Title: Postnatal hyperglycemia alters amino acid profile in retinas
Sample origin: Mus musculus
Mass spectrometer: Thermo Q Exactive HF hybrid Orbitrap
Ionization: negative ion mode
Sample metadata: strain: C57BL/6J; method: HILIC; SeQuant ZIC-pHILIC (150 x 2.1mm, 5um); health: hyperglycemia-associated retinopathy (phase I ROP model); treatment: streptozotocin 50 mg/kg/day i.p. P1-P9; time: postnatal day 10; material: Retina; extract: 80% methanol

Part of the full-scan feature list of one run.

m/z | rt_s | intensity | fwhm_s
877.708 | 1471 | 3.2e4 | 31
590.814 | 1471 | 2.5e4 | 39
107.035 | 1471 | 2.3e4 | 23
202.952 | 1472 | 1.1e5 | 20
145.978 | 1472 | 1.0e5 | 31
162.997 | 1472 | 9.2e4 | 15
314.899 | 1472 | 6.0e4 | 38
146.978 | 1472 | 5.7e4 | 32
145.006 | 1472 | 4.6e4 | 24
166.996 | 1472 | 4.5e4 | 15
683.440 | 1472 | 4.3e4 | 24
124.970 | 1472 | 3.4e4 | 22
568.833 | 1472 | 3.2e4 | 30
515.850 | 1472 | 2.6e4 | 34
950.687 | 1472 | 1.9e4 | 30
738.757 | 1474 | 6.4e4 | 31
431.867 | 1474 | 4.8e4 | 41
368.383 | 1474 | 4.6e4 | 37
908.704 | 1474 | 3.7e4 | 8
266.929 | 1474 | 2.4e4 | 25
150.961 | 1474 | 2.2e4 | 13
190.954 | 1474 | 2.1e4 | 16
613.298 | 1474 | 2.0e4 | 28
222.854 | 1474 | 1.9e4 | 15
180.957 | 1474 | 1.8e4 | 26
440.886 | 1475 | 1.5e5 | 20
484.850 | 1475 | 1.4e5 | 39
378.886 | 1475 | 1.3e5 | 22
718.761 | 1475 | 1.3e5 | 30
100.965 | 1475 | 1.2e5 | 8
100.000 | 1475 | 1.1e5 | 17
665.779 | 1475 | 1.0e5 | 28
930.691 | 1475 | 8.5e4 | 32
114.935 | 1475 | 4.8e4 | 127
401.369 | 1475 | 4.6e4 | 34
348.387 | 1475 | 4.6e4 | 41
188.984 | 1475 | 4.3e4 | 18
296.907 | 1475 | 3.8e4 | 17
844.721 | 1475 | 3.5e4 | 22
134.972 | 1475 | 3.4e4 | 32
838.056 | 1475 | 3.1e4 | 21
143.990 | 1475 | 2.7e4 | 21
185.011 | 1475 | 2.6e4 | 21
158.933 | 1475 | 2.5e4 | 31
895.369 | 1475 | 2.3e4 | 21
760.752 | 1475 | 2.3e4 | 10
80.024 | 1475 | 2.2e4 | 14
873.379 | 1475 | 2.1e4 | 25
546.825 | 1476 | 9.0e4 | 45
389.877 | 1476 | 7.8e4 | 41
685.775 | 1476 | 7.6e4 | 35
295.906 | 1476 | 7.0e4 | 17
462.868 | 1476 | 5.2e4 | 20
200.956 | 1476 | 4.6e4 | 29
767.413 | 1476 | 4.2e4 | 16
579.810 | 1476 | 4.0e4 | 37
789.404 | 1476 | 4.0e4 | 27
367.894 | 1476 | 3.8e4 | 30
546.850 | 1476 | 2.0e4 | 31
100.966 | 1477 | 1.6e5 | 25
162.922 | 1477 | 9.1e4 | 13
122.942 | 1477 | 4.8e4 | 14
123.970 | 1477 | 4.6e4 | 24
166.917 | 1477 | 4.3e4 | 11
184.921 | 1477 | 2.9e4 | 28
791.739 | 1479 | 4.7e4 | 32
732.092 | 1479 | 4.6e4 | 22
188.892 | 1479 | 4.5e4 | 13
228.869 | 1479 | 4.4e4 | 13
166.918 | 1479 | 4.1e4 | 14
184.922 | 1479 | 2.6e4 | 13
91.039 | 1479 | 2.6e4 | 23
451.877 | 1479 | 1.9e4 | 35
144.943 | 1480 | 4.4e4 | 19
91.005 | 1480 | 2.5e4 | 39
160.964 | 1483 | 2.0e4 | 38
162.995 | 1485 | 4.1e4 | 29
134.984 | 1485 | 2.6e4 | 39
166.994 | 1485 | 2.3e4 | 18
779.731 | 1485 | 2.2e4 | 9
693.761 | 1485 | 2.1e4 | 11
101.002 | 1487 | 1.1e5 | 9
93.018 | 1487 | 5.5e4 | 32
145.005 | 1487 | 3.0e4 | 16
122.990 | 1487 | 2.6e4 | 35
620.784 | 1488 | 2.7e4 | 8
673.765 | 1488 | 2.5e4 | 12
640.779 | 1488 | 2.1e4 | 9
726.748 | 1488 | 2.0e4 | 13
567.801 | 1488 | 1.9e4 | 8
100.966 | 1489 | 1.0e5 | 8
408.854 | 1489 | 1.0e5 | 11
840.700 | 1489 | 2.9e4 | 8
562.799 | 1489 | 2.1e4 | 11
355.872 | 1491 | 1.1e5 | 11
375.868 | 1491 | 6.4e4 | 11
628.771 | 1491 | 4.2e4 | 10
734.735 | 1491 | 2.0e4 | 10
522.806 | 1492 | 4.0e4 | 11
456.834 | 1492 | 3.7e4 | 11
500.824 | 1492 | 3.2e4 | 14
383.856 | 1492 | 2.3e4 | 8
416.841 | 1493 | 1.5e5 | 10
350.870 | 1493 | 1.0e5 | 11
363.859 | 1493 | 5.4e4 | 7
372.878 | 1493 | 2.3e4 | 15
644.744 | 1493 | 2.1e4 | 9
310.877 | 1495 | 1.5e5 | 14
432.815 | 1495 | 8.8e4 | 9
288.895 | 1495 | 4.4e4 | 17
424.828 | 1495 | 4.1e4 | 7
371.846 | 1495 | 3.7e4 | 6
538.780 | 1495 | 3.1e4 | 7
516.798 | 1495 | 2.6e4 | 7
472.808 | 1495 | 2.4e4 | 9
94.996 | 1495 | 2.1e4 | 16
660.718 | 1495 | 2.1e4 | 6
178.933 | 1496 | 1.7e5 | 17
366.843 | 1496 | 5.8e4 | 9
266.913 | 1496 | 2.7e4 | 16
388.852 | 1496 | 2.0e4 | 10
554.754 | 1496 | 1.9e4 | 8
326.851 | 1498 | 1.0e5 | 9
448.789 | 1498 | 5.0e4 | 9
161.951 | 1498 | 4.3e4 | 8
260.879 | 1499 | 1.6e5 | 13
200.941 | 1499 | 1.6e5 | 33
304.869 | 1499 | 5.5e4 | 13
96.976 | 1499 | 5.3e4 | 59
156.951 | 1499 | 4.7e4 | 33
382.818 | 1499 | 3.7e4 | 9
464.763 | 1499 | 3.6e4 | 9
262.877 | 1499 | 2.3e4 | 13
342.825 | 1501 | 6.9e4 | 10
140.938 | 1501 | 3.7e4 | 40
404.825 | 1501 | 3.2e4 | 10
480.737 | 1502 | 3.0e4 | 8
398.791 | 1502 | 2.6e4 | 10
244.931 | 1504 | 4.3e4 | 30
116.981 | 1510 | 1.2e5 | 7
194.907 | 1513 | 5.9e4 | 43
282.887 | 1516 | 9.6e4 | 42
161.956 | 1516 | 3.7e4 | 33
91.039 | 1516 | 2.9e4 | 20
72.957 | 1516 | 2.3e4 | 27
284.885 | 1516 | 1.9e4 | 28
160.912 | 1518 | 1.3e5 | 27
91.005 | 1518 | 2.5e4 | 41
72.957 | 1518 | 2.5e4 | 24
498.709 | 1518 | 2.2e4 | 21
222.855 | 1518 | 1.9e4 | 12
116.935 | 1519 | 1.8e5 | 16
139.944 | 1519 | 8.3e4 | 11
236.925 | 1519 | 6.5e4 | 10
198.853 | 1519 | 6.3e4 | 17
96.001 | 1519 | 3.8e4 | 9
117.954 | 1519 | 3.3e4 | 65
238.864 | 1521 | 1.2e5 | 24
476.727 | 1521 | 1.0e5 | 22
115.974 | 1521 | 9.1e4 | 28
218.913 | 1521 | 8.5e4 | 26
236.793 | 1521 | 7.9e4 | 10
340.813 | 1521 | 7.8e4 | 22
382.844 | 1521 | 6.9e4 | 36
614.640 | 1521 | 3.8e4 | 19
240.863 | 1521 | 3.4e4 | 21
354.828 | 1521 | 2.8e4 | 14
244.893 | 1521 | 2.5e4 | 16
650.598 | 1521 | 2.4e4 | 22
455.752 | 1521 | 2.4e4 | 17
555.707 | 1521 | 2.3e4 | 25
161.943 | 1521 | 2.3e4 | 35
154.880 | 1521 | 2.2e4 | 25
568.651 | 1521 | 2.0e4 | 11
512.685 | 1522 | 1.7e5 | 19
358.799 | 1522 | 1.5e5 | 32
420.799 | 1522 | 1.2e5 | 29
74.967 | 1522 | 1.2e5 | 32
138.990 | 1522 | 6.6e4 | 24
414.765 | 1522 | 6.2e4 | 24
278.851 | 1522 | 6.0e4 | 33
296.823 | 1522 | 4.8e4 | 22
460.818 | 1522 | 3.7e4 | 21
134.915 | 1522 | 3.3e4 | 44
262.909 | 1522 | 3.3e4 | 26
525.706 | 1522 | 2.8e4 | 17
540.726 | 1522 | 2.4e4 | 13
652.596 | 1522 | 2.3e4 | 19
478.725 | 1522 | 2.2e4 | 16
482.800 | 1522 | 2.2e4 | 22
361.865 | 1522 | 2.0e4 | 20
582.756 | 1522 | 1.8e4 | 22
276.894 | 1522 | 1.8e4 | 14
240.857 | 1523 | 1.7e5 | 24
636.686 | 1523 | 1.3e5 | 20
256.869 | 1523 | 8.1e4 | 22
183.964 | 1523 | 5.5e4 | 45
736.643 | 1523 | 3.9e4 | 19
212.879 | 1523 | 3.7e4 | 25
422.797 | 1523 | 3.6e4 | 27
